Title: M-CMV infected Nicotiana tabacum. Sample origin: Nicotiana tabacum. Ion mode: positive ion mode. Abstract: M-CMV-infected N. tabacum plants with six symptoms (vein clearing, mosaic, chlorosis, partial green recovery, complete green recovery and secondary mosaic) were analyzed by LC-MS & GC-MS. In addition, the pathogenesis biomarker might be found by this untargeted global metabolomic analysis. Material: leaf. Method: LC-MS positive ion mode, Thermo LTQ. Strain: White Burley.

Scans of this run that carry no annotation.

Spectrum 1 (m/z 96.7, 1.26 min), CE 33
95.9 57
96.9 100

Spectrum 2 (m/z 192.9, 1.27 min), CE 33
146.9 7
174.8 100

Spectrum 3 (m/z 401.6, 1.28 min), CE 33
173.3 13
202.3 30
210.0 19
211.9 14
215.1 20
269.0 26
273.0 19
277.2 24
282.2 14
288.2 18
291.2 14
322.2 17
347.4 16
349.1 20
354.4 18
355.3 18
356.4 41
357.1 32
365.0 22
382.5 100
384.3 86
385.3 54

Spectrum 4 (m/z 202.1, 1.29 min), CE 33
61.9 7
101.9 100
146.1 11

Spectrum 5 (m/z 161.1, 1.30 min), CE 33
86.9 1
100.0 1
101.0 1
118.0 9
119.0 1
124.9 1
130.2 1
132.0 1
133.1 1
141.9 1
142.9 2
143.9 1
146.1 1
159.2 1
161.0 100

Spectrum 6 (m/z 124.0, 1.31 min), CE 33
106.9 100
123.9 9

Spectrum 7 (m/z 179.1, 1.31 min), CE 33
119.9 4
130.0 7
131.1 2
131.9 100
133.1 6
148.0 14
161.0 6
162.0 4

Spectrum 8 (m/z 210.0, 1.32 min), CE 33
174.9 6
193.0 100

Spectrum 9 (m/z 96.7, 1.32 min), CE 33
95.8 78
97.0 100

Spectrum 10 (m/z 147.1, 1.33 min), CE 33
57.9 3
71.9 4
74.0 2
75.0 3
85.9 5
100.0 7
101.0 9
104.1 2
106.0 62
114.9 4
117.9 6
119.0 18
128.0 32
129.0 59
130.0 100
131.1 4
146.9 30

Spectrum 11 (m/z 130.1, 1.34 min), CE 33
83.8 100
101.9 3
110.9 3
112.0 2
129.9 91

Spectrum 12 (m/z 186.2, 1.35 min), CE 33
140.0 21
168.9 100

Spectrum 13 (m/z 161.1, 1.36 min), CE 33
106.0 5
107.0 25
131.9 6
143.9 100
161.0 27

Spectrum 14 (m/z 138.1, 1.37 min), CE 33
120.8 100

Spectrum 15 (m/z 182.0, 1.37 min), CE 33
134.0 3
135.9 24
165.0 100

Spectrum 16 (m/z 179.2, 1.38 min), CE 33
120.1 4
129.9 7
132.0 100
132.9 12
148.1 39
149.1 3
161.0 7
162.1 5

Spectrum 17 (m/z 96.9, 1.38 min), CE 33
68.9 1
96.8 100

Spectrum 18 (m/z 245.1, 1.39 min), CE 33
113.0 100

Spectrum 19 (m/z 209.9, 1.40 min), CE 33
174.9 6
177.9 8
192.9 100

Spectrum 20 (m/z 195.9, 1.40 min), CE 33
134.0 3
135.0 3
150.0 2
163.3 25
164.0 100
166.1 3
176.9 8
178.0 14
178.9 7
181.8 4
186.2 2

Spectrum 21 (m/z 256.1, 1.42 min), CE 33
239.0 100

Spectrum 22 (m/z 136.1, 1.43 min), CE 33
89.0 5
118.8 100
136.0 19

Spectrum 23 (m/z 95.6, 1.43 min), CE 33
67.0 100

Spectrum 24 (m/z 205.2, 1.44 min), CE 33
149.0 2
169.1 4
170.1 12
174.1 2
186.1 18
187.1 55
188.0 100

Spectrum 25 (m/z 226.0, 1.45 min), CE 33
162.9 10
180.2 2
207.2 2
208.8 100

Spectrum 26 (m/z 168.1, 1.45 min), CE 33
121.0 3
122.0 3
126.0 52
127.1 2
134.8 8
139.9 3
149.0 4
150.2 10
151.1 100
152.1 5
167.9 5

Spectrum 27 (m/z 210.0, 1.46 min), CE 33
166.0 4
174.9 6
178.0 15
192.9 100

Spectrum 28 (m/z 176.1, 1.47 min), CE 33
129.9 100
158.0 3
158.9 2

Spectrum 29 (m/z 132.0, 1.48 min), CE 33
85.9 100
132.1 2

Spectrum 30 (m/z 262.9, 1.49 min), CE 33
86.0 6
132.0 100
163.0 3
172.4 3
173.1 21
184.9 4
187.0 24
213.0 4
216.0 6
216.9 11
218.1 3
218.9 3
226.1 2
227.1 2
230.4 9
231.2 58
235.0 4
244.1 12
245.0 24
246.2 5
248.0 4
248.9 17
